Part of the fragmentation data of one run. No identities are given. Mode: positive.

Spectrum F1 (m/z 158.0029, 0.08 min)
[55.9349] 8; [78.9972] 11; [97.0076] 40; [106.9919] 50; [125.0025] 100; [128.9507] 9; [135.9454] 5; [146.9613] 5
[153.9560] 3

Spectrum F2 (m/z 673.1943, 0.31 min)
[125.0208] 44; [184.0942] 57; [219.0187] 19; [245.0516] 13; [261.0274] 38; [263.0614] 19; [279.0384] 75; [321.0490] 18
[485.3020] 24; [673.1955] 100

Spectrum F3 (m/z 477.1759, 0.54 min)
[146.0123] 6; [164.0230] 7; [218.0700] 16; [228.0544] 5; [258.0644] 30; [276.0750] 100; [294.0854] 6; [347.1125] 7
[459.1654] 8; [477.1757] 26

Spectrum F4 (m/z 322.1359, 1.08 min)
[72.0810] 4; [159.0278] 6; [163.0278] 4; [207.0539] 7; [233.0696] 6; [263.1354] 6; [277.0948] 9; [303.1407] 100
[304.1441] 27; [322.1351] 18

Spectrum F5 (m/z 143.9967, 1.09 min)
[56.9652] 6; [71.0493] 4; [84.9597] 100; [98.0963] 3; [99.0439] 14; [102.9701] 23; [120.9807] 10; [122.0191] 3
[127.0388] 4

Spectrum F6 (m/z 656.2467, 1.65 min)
[138.0549] 6; [163.0280] 5; [189.0435] 4; [207.0540] 10; [233.0695] 19; [251.0792] 8; [277.0954] 20; [321.1218] 14
[365.1489] 100; [366.1523] 6

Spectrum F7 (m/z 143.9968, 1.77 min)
[56.9652] 4; [71.0494] 4; [84.9597] 100; [98.0964] 3; [99.0440] 15; [102.9702] 24; [120.9808] 9; [122.0192] 3
[127.0389] 3

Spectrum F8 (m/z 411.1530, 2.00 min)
[163.0278] 5; [189.0433] 6; [207.0540] 13; [233.0697] 20; [251.0802] 9; [259.0850] 3; [277.0954] 15; [321.1218] 13
[365.1485] 100; [366.1522] 6

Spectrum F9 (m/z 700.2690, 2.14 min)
[163.0277] 8; [189.0434] 8; [207.0540] 16; [233.0696] 33; [251.0798] 17; [277.0952] 23; [321.1220] 8; [365.1484] 14
[409.1745] 100; [410.1778] 8

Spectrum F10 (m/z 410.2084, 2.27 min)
[86.0965] 3; [201.1232] 5; [351.1887] 8; [391.1938] 100; [392.1973] 36; [393.1989] 2; [410.2068] 60

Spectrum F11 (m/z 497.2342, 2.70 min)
[163.0280] 1; [189.0433] 1; [207.0543] 2; [233.0696] 3; [249.1172] 1; [251.0803] 1; [277.0953] 2; [438.2408] 2
[439.2405] 1; [497.2358] 100

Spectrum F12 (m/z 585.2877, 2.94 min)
[89.0596] 1; [163.0279] 1; [193.0658] 2; [207.0554] 2; [233.0703] 3; [251.0798] 1; [277.0964] 2; [485.3035] 2
[526.2921] 3; [585.2890] 100

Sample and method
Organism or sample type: Homo sapiens
MS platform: Q Exactive
Study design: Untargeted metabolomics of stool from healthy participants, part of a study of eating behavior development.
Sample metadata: clinical group: healthy; method: C18 RP-UHPLC, Q Exactive, positive mode; extract: ethanol-water (9:1); material: stool
Title: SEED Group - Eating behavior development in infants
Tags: Metabolomics
